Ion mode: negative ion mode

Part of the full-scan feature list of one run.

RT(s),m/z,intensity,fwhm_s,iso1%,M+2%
368,122.970,6.8e1,9,-,-
368,359.115,3.8e1,9,-,-
368,552.429,3.8e1,5,-,-
368,793.762,3.5e1,8,-,-
369,551.179,1.0e4,5,20,5
369,845.188,9.1e2,7,45,53
369,431.137,5.4e2,6,26,5
369,935.162,4.3e2,7,45,48
369,933.159,3.3e2,7,-,-
369,934.167,3.2e2,7,-,-
369,932.159,2.9e2,7,-,-
369,889.190,2.7e2,7,39,107
369,917.148,1.8e2,6,44,-
369,593.183,1.5e2,9,-,-
369,915.148,1.5e2,6,81,-
369,1681.471,1.4e2,5,-,-
369,914.151,1.3e2,6,-,-
369,991.099,9.7e1,8,-,-
369,533.172,9.7e1,8,-,-
369,911.154,9.1e1,5,45,89
369,1684.468,6.9e1,5,-,-
369,881.169,6.8e1,7,57,-
369,443.138,6.5e1,6,-,-
369,997.119,5.7e1,4,62,-
369,989.083,5.3e1,7,-,-
369,1639.476,5.0e1,6,-,-
369,987.089,4.3e1,6,-,-
370,789.266,1.2e4,6,35,11
370,389.124,1.1e3,6,27,6
370,491.157,1.0e3,6,32,-
370,1579.543,9.4e2,5,86,48
370,825.243,5.9e2,6,43,44
370,888.186,2.9e2,7,-,-
370,1633.460,2.3e2,6,68,88
370,461.148,2.1e2,6,25,-
370,884.191,2.1e2,6,59,38
370,852.248,2.0e2,5,47,-
370,929.158,2.0e2,7,54,103
370,843.187,1.9e2,7,40,-
370,907.202,1.8e2,6,55,27
370,873.233,9.2e1,4,58,-
370,1629.463,7.4e1,4,-,-
370,867.258,6.5e1,7,-,-
370,1615.508,6.2e1,4,-,-
370,1722.442,5.2e1,4,132,-
370,1707.422,5.0e1,5,-,-
370,113.026,3.6e1,6,-,-
370,1015.128,3.4e1,6,-,-
371,759.256,4.9e2,8,40,11
371,235.062,2.7e2,5,-,-
371,593.189,2.0e2,9,-,-
371,306.079,1.9e2,4,-,-
371,851.222,1.6e2,7,-,-
371,193.050,1.4e2,4,-,-
371,195.067,1.2e2,6,-,-
371,857.248,8.1e1,7,-,-
371,894.202,7.6e1,8,-,-
371,990.102,7.2e1,7,-,-
371,815.169,5.4e1,6,-,-
371,988.083,5.3e1,8,-,-
371,945.142,4.6e1,7,-,-
371,789.936,4.4e1,5,-,-
371,829.257,3.4e1,7,-,-
372,521.170,2.6e2,8,35,-
379,164.896,3.5e1,9,-,-
381,160.896,3.9e1,10,-,-
382,341.106,1.2e2,7,23,-
383,888.186,2.3e2,7,80,41
383,891.191,2.1e2,8,45,63
383,383.116,1.8e2,5,-,-
383,843.184,1.6e2,7,49,-
383,915.146,9.8e1,6,66,94
383,850.194,6.5e1,7,-,-
383,989.095,6.5e1,6,-,-
383,887.214,6.4e1,9,-,-
383,919.163,5.3e1,12,-,-
383,913.158,4.8e1,7,-,-
384,551.177,2.5e3,6,33,9
384,389.124,1.2e3,6,27,7
384,491.158,8.0e2,6,27,9
384,845.186,7.6e2,7,44,50
384,431.138,5.7e2,6,25,7
384,825.242,3.1e2,7,52,50
384,935.164,3.0e2,6,43,36
384,934.171,2.3e2,7,-,-
384,933.156,2.1e2,7,-,-
384,932.163,1.9e2,8,-,-
384,461.148,1.7e2,7,34,-
384,884.187,1.7e2,7,55,-
384,1579.536,1.4e2,6,104,-
384,1341.448,1.3e2,5,80,-
384,993.110,1.3e2,13,51,63
384,907.197,1.0e2,10,55,-
384,1632.461,9.8e1,7,118,78
384,533.170,8.9e1,7,-,-
384,852.234,7.6e1,7,-,-
384,1681.470,6.2e1,5,-,-
384,881.158,6.1e1,5,59,87
384,1682.452,5.6e1,5,-,-
384,911.148,4.5e1,5,-,-
384,945.136,4.5e1,5,-,-
384,997.121,4.3e1,12,60,-
384,985.098,4.0e1,6,-,-
384,113.026,3.5e1,5,-,-
385,235.061,3.3e2,6,17,-
385,193.051,1.6e2,6,-,-
385,1062.277,1.5e2,4,-,-
385,929.162,1.3e2,7,54,84
385,195.067,1.3e2,6,-,-
385,991.101,1.1e2,12,53,-
385,852.245,8.6e1,7,-,-
385,359.119,7.8e1,7,-,-
385,815.171,5.6e1,8,39,-
385,272.010,5.2e1,4,-,-
385,265.076,4.3e1,8,-,-
385,987.073,3.6e1,8,-,-
386,759.255,1.8e2,7,36,-
386,521.170,1.6e2,7,30,-
390,505.228,5.2e1,19,39,-
391,789.266,4.1e3,6,41,15
391,891.200,1.1e2,6,-,-
391,842.183,5.0e1,8,-,-
392,593.194,7.5e1,4,-,-
393,433.059,2.2e2,5,18,-
395,759.254,1.7e2,6,-,-
395,819.280,4.3e1,5,-,-
403,431.137,8.2e1,9,-,-
403,935.164,4.7e1,5,-,-
403,792.265,4.6e1,7,-,-
403,934.166,3.5e1,4,-,-
404,789.266,1.1e3,7,43,14
404,551.180,3.8e2,8,31,-
404,389.128,2.2e2,7,26,-
404,845.189,1.5e2,9,48,46
404,888.190,6.0e1,4,63,-
404,825.251,5.8e1,9,-,-
404,843.184,5.4e1,5,-,-
404,891.180,4.5e1,9,-,-
405,389.124,2.2e2,9,26,-
405,491.153,4.6e1,9,-,-
405,932.156,3.4e1,9,-,-
406,636.117,3.4e1,8,-,-
410,444.143,9.2e1,12,-,-
413,479.254,4.1e1,8,-,-
414,156.896,3.8e1,117,-,-
415,164.895,3.7e1,42,-,-
419,571.281,4.4e1,8,34,-
419,509.243,4.2e1,7,-,-
420,507.246,3.8e1,11,-,-
423,159.894,4.7e1,95,-,-
425,519.247,4.5e1,13,-,-
432,771.257,1.0e2,9,52,-
432,522.266,3.9e1,12,-,-
436,521.264,1.3e2,18,-,-
446,164.895,3.6e1,42,-,-
446,161.894,3.5e1,70,-,-
448,636.135,5.7e1,12,-,-
449,458.153,4.3e1,13,-,-
451,458.160,4.6e1,4,-,-
453,329.238,4.9e1,11,-,-
456,593.327,7.3e1,5,-,-
461,159.896,3.5e1,9,-,-
463,532.307,5.2e1,11,-,-
465,592.329,2.9e2,15,-,-
480,571.280,9.3e1,14,36,-
483,164.897,3.6e1,19,-,-
494,657.300,5.2e1,11,-,-
495,614.284,5.3e1,7,-,-
496,613.289,1.3e2,17,-,-
498,156.894,3.7e1,38,-,-
501,701.344,3.3e1,9,-,-
503,657.321,3.4e1,6,-,-
521,159.895,4.4e1,68,-,-
522,162.894,5.7e1,192,-,-
536,160.891,3.5e1,5,-,-
538,159.895,3.6e1,39,-,-
550,530.090,6.0e1,18,-,-
555,122.971,3.4e1,18,-,-
566,160.894,4.5e1,99,-,-
584,164.892,3.9e1,14,-,-
586,100.969,8.3e1,579,-,-
586,159.895,3.9e1,6,-,-
623,576.334,1.0e2,17,-,-
626,122.970,3.4e1,49,-,-
627,577.339,3.7e1,12,-,-
635,393.232,6.3e1,15,-,-
643,481.284,3.3e1,9,-,-
695,595.294,6.0e1,13,33,-
703,122.970,3.4e1,62,-,-
708,265.149,9.2e1,20,-,-
718,734.480,3.6e1,49,-,-
741,200.896,3.6e1,41,-,-
745,734.474,3.6e1,14,42,-
752,100.934,3.4e1,68,-,-
755,445.237,5.7e2,13,26,4
756,547.162,5.9e1,8,36,34
756,419.184,4.9e1,10,-,-
758,277.218,1.0e2,13,-,-
758,485.285,8.6e1,29,-,-
761,486.292,3.8e1,30,-,-
763,200.896,3.8e1,22,-,-
782,115.921,5.5e1,91,-,-
785,162.894,3.4e1,53,-,-
805,421.241,4.4e1,17,-,-
809,309.178,3.9e1,23,-,-
810,100.934,3.7e1,38,-,-
813,379.250,1.1e2,7,-,-
816,511.331,4.2e1,5,-,-
817,467.301,4.3e1,7,-,-
852,200.893,3.7e1,62,-,-
871,655.423,5.2e1,8,-,-
872,162.897,3.5e1,5,-,-
875,100.934,4.7e1,54,-,-
881,449.263,3.5e1,8,-,-
885,448.258,1.7e2,28,24,-
886,549.182,3.4e1,22,-,-
888,447.253,6.7e2,27,-,-
892,279.234,9.5e1,31,-,-
904,353.203,3.7e1,27,-,-
904,158.895,3.5e1,32,-,-
911,159.894,4.4e1,14,-,-
912,160.894,4.3e1,79,-,-
917,457.314,3.4e1,9,-,-
919,156.895,3.4e1,30,-,-
923,162.895,6.3e1,62,-,-
927,117.927,4.4e1,122,-,-
928,116.927,2.0e2,161,-,-
934,713.190,3.8e1,28,-,-
939,713.180,4.3e1,16,-,-
942,925.231,4.8e1,56,53,-
946,355.162,3.7e1,6,-,-
950,162.893,4.8e1,8,-,-
963,713.183,4.4e1,18,-,-
969,925.245,3.5e1,20,-,-
984,383.713,3.9e1,11,-,-
987,115.920,3.5e2,148,-,-
987,162.894,3.4e1,16,-,-
997,383.707,4.1e1,13,-,-
1000,199.851,6.6e1,27,-,-
1004,100.934,1.9e2,119,-,-
1006,383.712,3.9e1,19,-,-
1018,113.926,3.3e1,11,-,-
1023,713.191,4.2e1,7,-,-
1025,397.227,3.5e1,30,-,-
1026,200.858,9.9e1,87,-,-
1028,485.282,3.7e1,23,-,-
1029,199.852,5.7e1,44,-,-
1032,293.183,5.5e1,12,-,-
1032,117.923,3.4e1,20,-,-
1034,383.707,3.7e1,39,-,-
1042,199.855,3.7e1,9,-,-
1045,182.988,3.5e1,44,-,-
1045,925.247,3.4e1,8,59,-
1048,925.233,3.7e1,35,-,-
1055,293.181,9.8e1,28,22,-
1059,485.293,4.2e1,15,-,-
1060,169.880,3.8e1,8,-,-
1061,167.881,3.6e1,9,-,-
1062,452.923,6.0e1,9,-,-
1062,520.917,4.9e1,5,-,-
1063,112.986,1.7e2,70,-,-
1063,316.950,7.5e1,7,-,-
1064,248.962,8.3e1,10,-,-
1070,144.898,3.9e1,7,-,-
1070,387.794,3.7e1,5,-,-
1073,103.922,6.2e1,14,-,-
1075,102.950,1.2e2,15,-,-
1075,572.716,3.5e1,6,-,-
1076,146.939,1.1e2,13,-,-
1076,217.861,8.2e1,10,-,-
1076,453.786,5.3e1,9,-,-
1076,395.775,3.8e1,7,-,-
1076,642.640,3.6e1,9,-,-
1076,455.790,3.4e1,10,-,-
1076,689.637,3.3e1,7,-,-
1077,352.854,1.6e2,11,16,-
1077,307.857,1.1e2,11,-,-
1077,541.710,6.4e1,5,-,-
1077,218.866,5.1e1,10,-,-
1077,336.863,4.8e1,12,-,-
1077,537.718,4.1e1,13,-,-
1077,656.653,4.1e1,14,-,-
1077,759.574,3.9e1,7,-,-
1078,262.858,5.1e1,13,-,-
1078,469.782,4.6e1,10,-,-
1078,658.642,4.3e1,10,-,-
1078,757.558,4.2e1,5,-,-
1078,615.711,4.0e1,7,-,-
1078,498.716,3.9e1,9,-,-
1079,420.781,5.4e1,8,-,-
1079,469.776,4.6e1,11,-,-
1079,334.785,4.5e1,12,-,-
1079,728.560,4.1e1,8,-,-
1080,190.928,8.8e1,13,-,-
1080,613.645,3.6e1,6,-,-
1082,158.894,6.2e1,69,-,-
1083,144.898,4.3e1,22,-,-
1084,143.899,3.6e1,16,-,-
1085,303.787,4.8e1,6,-,-
1086,304.786,7.2e1,37,-,-
1086,305.785,5.7e1,22,-,-
1087,161.894,7.2e1,35,-,-
1087,164.895,6.8e1,48,-,-
1087,306.786,6.0e1,29,-,-
1088,360.718,3.7e1,9,-,-
1088,300.787,3.6e1,21,-,-
1089,302.786,5.8e1,37,-,-
1090,308.785,5.0e1,21,-,-
1091,146.897,4.9e1,22,-,-
1094,307.791,4.7e1,20,-,-
1110,305.790,4.1e1,6,-,-
1115,308.785,4.2e1,14,-,-
1117,246.936,3.5e1,8,-,-
1120,250.945,5.3e1,19,-,-
1129,248.942,5.3e1,19,-,-
1135,305.786,4.5e1,30,-,-
1143,304.785,4.1e1,16,-,-
1160,248.939,4.5e1,14,-,-
